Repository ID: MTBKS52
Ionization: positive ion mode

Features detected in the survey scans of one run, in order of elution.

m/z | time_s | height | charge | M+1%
441.997 | 193 | 3.9e1 | - | -
304.172 | 193 | 2.1e1 | - | -
127.042 | 193 | 1.6e1 | - | -
303.113 | 194 | 2.2e1 | - | -
530.222 | 195 | 2.0e1 | - | -
323.177 | 196 | 4.2e1 | - | -
158.002 | 196 | 3.5e1 | - | -
128.954 | 196 | 3.7e1 | - | -
113.968 | 197 | 6.5e1 | - | -
374.211 | 198 | 5.4e1 | - | -
375.205 | 198 | 2.2e1 | - | -
205.088 | 198 | 3.2e1 | - | -
222.114 | 199 | 4.7e1 | - | -
195.064 | 199 | 2.0e1 | - | -
169.051 | 199 | 1.9e1 | - | -
213.075 | 199 | 1.7e1 | - | -
262.143 | 200 | 2.0e1 | - | -
771.167 | 201 | 4.3e1 | - | -
222.110 | 201 | 4.2e1 | - | -
130.970 | 201 | 4.1e1 | - | -
209.152 | 201 | 3.4e1 | - | -
227.161 | 201 | 3.2e1 | - | -
205.084 | 201 | 2.6e1 | - | -
111.026 | 201 | 2.2e1 | - | -
263.134 | 201 | 5.6e1 | - | -
730.111 | 202 | 6.3e1 | - | -
599.114 | 202 | 5.9e1 | 1 | 30
141.961 | 202 | 4.2e1 | - | -
731.137 | 202 | 2.8e1 | - | -
582.119 | 202 | 1.9e1 | - | -
127.040 | 202 | 1.6e1 | - | -
433.194 | 202 | 2.2e1 | - | -
163.097 | 202 | 1.4e1 | - | -
114.096 | 203 | 4.4e1 | - | -
661.042 | 203 | 2.0e1 | - | -
333.141 | 203 | 1.7e1 | - | -
551.893 | 204 | 4.8e1 | - | -
743.136 | 204 | 1.9e1 | - | -
568.072 | 204 | 1.4e1 | - | -
102.017 | 206 | 1.8e1 | - | -
447.217 | 208 | 1.5e1 | - | -
111.023 | 210 | 2.4e1 | - | -
158.005 | 211 | 3.0e1 | - | -
757.131 | 211 | 1.5e1 | - | -
304.129 | 212 | 3.2e1 | - | -
151.042 | 212 | 1.9e1 | - | -
177.053 | 213 | 4.1e1 | - | -
594.763 | 213 | 7.3e1 | - | -
117.095 | 213 | 6.0e1 | - | -
457.087 | 213 | 5.1e1 | - | -
127.079 | 213 | 4.6e1 | - | -
743.157 | 213 | 2.3e1 | - | -
379.041 | 213 | 2.2e1 | - | -
602.763 | 214 | 1.6e1 | - | -
186.956 | 214 | 2.6e1 | - | -
440.168 | 214 | 2.5e1 | - | -
727.135 | 215 | 3.1e1 | - | -
377.160 | 215 | 4.4e1 | - | -
158.001 | 215 | 2.6e1 | - | -
292.117 | 215 | 1.5e1 | - | -
1162.189 | 216 | 6.7e1 | - | -
694.042 | 216 | 4.0e1 | - | -
585.135 | 217 | 2.4e1 | - | -
695.024 | 217 | 1.9e1 | - | -
130.969 | 217 | 4.7e1 | - | -
510.078 | 218 | 2.9e1 | - | -
130.162 | 218 | 2.8e1 | - | -
158.006 | 219 | 2.7e1 | - | -
382.231 | 219 | 1.9e1 | - | -
569.112 | 219 | 7.2e1 | - | -
727.140 | 220 | 7.5e1 | - | -
177.055 | 220 | 2.6e1 | - | -
727.154 | 220 | 8.1e1 | - | -
444.191 | 220 | 5.4e1 | - | -
130.972 | 220 | 3.6e1 | - | -
565.129 | 220 | 3.1e1 | - | -
186.953 | 220 | 2.4e1 | - | -
102.019 | 220 | 1.5e1 | - | -
718.241 | 220 | 1.4e1 | - | -
274.971 | 221 | 2.1e1 | - | -
492.088 | 222 | 4.2e1 | - | -
743.152 | 223 | 6.4e1 | - | -
773.148 | 223 | 5.6e1 | - | -
449.142 | 223 | 2.2e1 | - | -
158.961 | 224 | 8.1e1 | - | -
667.803 | 225 | 7.3e1 | 2 | 68
130.972 | 225 | 4.3e1 | - | -
433.088 | 226 | 3.3e1 | - | -
680.021 | 227 | 5.9e1 | - | -
634.021 | 227 | 5.8e1 | - | -
593.079 | 227 | 1.5e1 | - | -
1795.191 | 227 | 7.0e1 | - | -
1796.164 | 227 | 5.0e1 | - | -
332.199 | 227 | 2.8e1 | - | -
585.132 | 228 | 7.6e1 | - | -
581.683 | 228 | 6.3e1 | - | -
608.569 | 228 | 5.4e1 | - | -
1183.176 | 228 | 4.5e1 | - | -
1773.275 | 228 | 4.3e1 | - | -
1185.164 | 228 | 3.8e1 | - | -
